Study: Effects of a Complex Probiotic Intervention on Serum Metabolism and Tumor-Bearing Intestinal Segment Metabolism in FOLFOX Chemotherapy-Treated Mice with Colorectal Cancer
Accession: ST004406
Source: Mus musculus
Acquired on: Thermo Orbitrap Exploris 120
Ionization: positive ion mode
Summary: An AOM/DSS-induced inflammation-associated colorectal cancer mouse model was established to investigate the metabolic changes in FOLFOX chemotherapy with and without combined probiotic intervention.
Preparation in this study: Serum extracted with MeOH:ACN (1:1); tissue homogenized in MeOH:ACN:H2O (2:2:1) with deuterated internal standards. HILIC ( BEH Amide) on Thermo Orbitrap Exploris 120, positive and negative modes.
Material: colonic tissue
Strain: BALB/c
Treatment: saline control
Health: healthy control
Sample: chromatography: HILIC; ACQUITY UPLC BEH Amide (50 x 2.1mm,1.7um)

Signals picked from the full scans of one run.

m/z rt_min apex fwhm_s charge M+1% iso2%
582.165 4.56 3.5e5 3 - - -
214.640 4.56 3.0e5 22 - - -
669.079 4.56 2.8e5 5 - - -
173.128 4.56 2.7e5 7 - - -
374.103 4.56 2.7e5 8 - - -
754.178 4.56 2.4e5 3 - - -
651.114 4.56 2.1e5 3 - - -
307.083 4.56 2.0e5 3 - - -
556.137 4.56 1.9e5 7 - - -
601.335 4.57 3.8e5 7 1 38 -
185.070 4.58 9.6e5 4 - - -
184.006 4.59 5.2e5 9 - - -
415.135 4.59 4.7e5 5 - - -
208.652 4.59 4.1e5 17 - - -
414.884 4.59 2.6e5 22 - - -
893.459 4.60 9.4e5 2 3 110 -
184.090 4.60 8.8e5 7 - - -
184.053 4.60 8.3e5 4 - - -
347.074 4.60 6.5e5 7 - - -
455.155 4.60 5.2e5 6 - - -
325.093 4.60 4.5e5 6 - - -
754.659 4.60 2.4e5 3 - - -
1114.171 4.60 2.1e5 5 - - -
234.087 4.60 1.9e5 5 - - -
960.150 4.61 3.6e5 3 - - -
643.815 4.61 2.1e5 5 - - -
125.000 4.63 7.0e5 7 - - -
304.032 4.63 6.4e5 9 - - -
389.121 4.63 4.4e5 6 - - -
394.087 4.63 4.3e5 5 - - -
1116.894 4.63 1.9e5 6 - - -
286.087 4.64 2.3e6 8 1 10 5
185.071 4.64 2.2e6 5 - - -
222.029 4.64 1.6e6 9 - - -
342.017 4.64 1.4e6 7 - - -
487.098 4.64 7.4e5 6 - - -
366.053 4.64 6.8e5 7 - - -
98.985 4.64 3.9e5 5 - - -
1114.608 4.64 3.5e5 6 - - -
341.989 4.64 3.2e5 10 - - -
204.147 4.64 3.0e5 19 - - -
585.074 4.64 2.7e5 3 - - -
421.983 4.64 2.6e5 9 - - -
412.248 4.64 2.2e5 13 - - -
243.074 4.64 2.1e5 8 - - -
1114.026 4.64 1.9e5 5 - - -
750.379 4.64 1.9e5 8 - - -
375.243 4.64 1.8e5 16 2 66 -
887.791 4.65 5.1e5 3 - - -
1114.317 4.65 3.6e5 5 - - -
499.974 4.65 3.6e5 8 - - -
521.969 4.65 3.0e5 8 - - -
304.098 4.65 3.0e5 8 - - -
198.089 4.65 2.4e5 7 - - -
1114.750 4.65 2.3e5 4 - - -
587.038 4.65 2.0e5 5 - - -
423.991 4.65 2.0e5 9 - - -
326.014 4.66 7.5e5 9 - - -
749.712 4.66 2.8e5 4 3 74 -
357.934 4.66 2.7e5 23 - - -
308.680 4.66 2.3e5 3 - - -
345.078 4.67 1.0e6 5 1 16 -
264.055 4.67 4.1e5 9 - - -
352.064 4.67 3.7e5 9 - - -
207.058 4.67 3.7e5 7 - - -
98.985 4.67 3.4e5 3 - - -
340.028 4.68 1.3e6 11 1 12 -
486.254 4.68 5.5e5 3 2 35 -
443.965 4.68 3.9e5 9 - - -
363.999 4.68 3.6e5 11 - - -
262.032 4.68 2.4e5 6 - - -
185.065 4.68 2.1e5 9 - - -
375.224 4.70 5.7e5 3 - - -
442.747 4.71 3.1e5 3 2 46 -
218.984 4.71 2.1e5 52 - - -
203.007 4.72 2.3e5 52 - - -
484.277 4.74 3.3e6 3 1 26 5
315.080 4.75 6.8e5 11 1 12 -
380.858 4.75 2.5e5 12 - - -
465.968 4.75 1.9e5 9 - - -
235.092 4.76 1.4e6 47 - - -
346.009 4.76 1.0e6 11 1 15 -
443.986 4.76 3.2e5 11 - - -
291.156 4.76 2.4e5 5 - - -
451.240 4.76 2.4e5 7 3 82 -
413.256 4.76 2.2e5 3 2 48 -
309.166 4.76 1.9e5 21 - - -
300.683 4.77 5.0e5 3 2 30 -
175.106 4.77 3.1e5 12 - - -
673.300 4.77 2.1e5 3 2 90 -
664.786 4.77 1.8e5 3 2 67 -
480.778 4.78 3.8e5 3 - - -
204.098 4.79 3.4e5 33 - - -
295.078 4.79 2.0e5 10 - - -
104.107 4.80 2.0e6 35 - - -
328.695 4.80 1.6e6 3 2 28 -
197.101 4.80 5.3e5 11 - - -
152.071 4.81 5.1e5 93 - - -
106.086 4.81 3.0e5 42 - - -
139.050 4.81 1.9e5 35 - - -
116.070 4.83 1.8e6 35 - - -
175.128 4.83 5.9e5 15 - - -
175.110 4.83 5.0e5 5 - - -
201.645 4.84 3.5e5 12 2 23 -
133.097 4.85 1.0e6 18 - - -
170.092 4.85 5.2e5 28 - - -
158.092 4.86 1.9e6 15 1 6 -
189.135 4.86 1.7e6 19 1 8 -
130.086 4.86 1.1e6 13 1 6 -
176.116 4.86 1.1e6 14 - - -
301.152 4.86 5.5e5 3 - - -
84.081 4.86 4.2e5 13 - - -
226.180 4.86 3.1e5 84 - - -
169.094 4.86 2.7e5 10 - - -
157.108 4.86 2.1e5 11 - - -
305.186 4.86 1.9e5 34 - - -
364.203 4.87 4.0e5 3 - - -
279.686 4.87 2.8e5 7 2 28 -
115.086 4.87 2.5e5 31 - - -
325.160 4.88 5.5e5 8 1 15 -
185.115 4.91 2.3e5 9 - - -
514.293 4.92 2.2e5 5 2 49 -
457.913 4.92 2.0e5 3 3 93 -
240.111 4.93 5.6e5 3 - - -
110.071 4.93 4.7e5 32 - - -
151.061 4.93 3.7e5 94 - - -
157.080 4.94 5.5e5 31 - - -
916.388 4.94 2.5e5 6 - - -
385.717 4.95 2.3e5 3 - - -
341.218 4.95 2.0e5 8 - - -
149.023 4.95 1.8e5 94 - - -
161.128 4.96 1.3e6 4 1 7 -
916.278 4.96 1.9e5 7 3 162 -
233.642 4.97 3.1e5 6 2 29 -
175.131 4.99 3.3e5 14 - - -
166.086 5.00 2.2e5 45 - - -
175.111 5.01 2.5e5 3 - - -
214.647 5.02 2.6e5 4 - - -
175.143 5.04 3.8e5 10 - - -
179.128 5.04 2.3e5 4 - - -
222.655 5.06 2.2e5 7 - - -
243.158 5.07 5.1e5 4 2 23 -
208.156 5.07 2.5e5 15 - - -
262.907 5.09 3.7e5 37 - - -
222.001 5.09 2.0e5 49 - - -
369.250 5.10 1.8e6 6 1 17 2
251.166 5.13 2.7e5 7 2 24 -
278.881 5.14 3.0e5 38 - - -
279.677 5.14 3.0e5 6 2 29 -
308.188 5.14 2.4e5 5 2 33 -
151.625 5.15 4.9e5 6 2 16 -
122.081 5.16 1.0e6 40 - - -
188.176 5.16 9.5e5 41 1 10 -
228.196 5.16 4.3e5 38 1 14 -
288.253 5.16 2.8e5 53 1 17 -
316.866 5.16 2.0e5 24 - - -
104.070 5.17 5.6e5 38 - - -
74.060 5.17 4.8e5 36 - - -
179.118 5.17 4.1e5 46 1 11 -
126.055 5.17 3.1e5 45 - - -
125.107 5.17 2.9e5 28 - - -
300.892 5.17 2.6e5 23 - - -
165.102 5.17 2.5e5 94 - - -
123.055 5.17 2.1e5 38 - - -
146.081 5.17 2.0e5 42 - - -
616.177 5.19 7.1e5 9 1 42 8
142.948 5.20 7.4e5 38 - - -
97.076 5.21 1.3e6 40 1 5 -
219.174 5.21 2.0e5 10 - - -
144.982 5.22 1.2e6 53 1 4 -
158.922 5.22 4.2e5 39 - - -
111.092 5.22 3.5e5 34 - - -
180.904 5.24 2.8e5 25 - - -
165.138 5.24 2.3e5 19 1 13 -
236.899 5.24 2.3e5 18 - - -
191.154 5.24 1.8e5 16 - - -
158.165 5.25 1.9e6 43 1 9 -
120.081 5.25 4.2e5 20 1 9 -
220.925 5.25 4.0e5 16 - - -
151.123 5.25 1.8e5 23 - - -
146.980 5.26 6.4e5 33 - - -
137.107 5.26 2.7e5 23 - - -
164.930 5.27 3.4e5 26 - - -
177.138 5.27 2.3e5 20 - - -
72.081 5.30 6.6e5 50 - - -
146.165 5.34 4.3e5 21 - - -
89.107 5.34 4.0e5 35 - - -
130.159 5.43 9.4e5 14 1 9 -
260.212 5.47 1.9e5 17 1 18 -
123.941 5.62 7.0e5 18 - - -
74.096 5.73 2.7e6 6 - - -
123.941 5.73 7.6e5 6 - - -
139.915 5.73 5.2e5 19 - - -
139.915 5.80 5.7e5 4 - - -
107.967 5.86 1.4e6 33 - - -
123.941 5.86 1.0e6 4 - - -
102.128 5.86 9.7e5 6 - - -
139.915 5.86 7.5e5 4 - - -
88.112 5.86 7.5e5 32 - - -
83.060 5.89 1.8e6 6 - - -
114.066 5.89 9.4e5 8 - - -
107.967 5.93 1.7e6 4 - - -
123.941 5.93 1.2e6 4 - - -
139.915 5.93 8.9e5 4 - - -
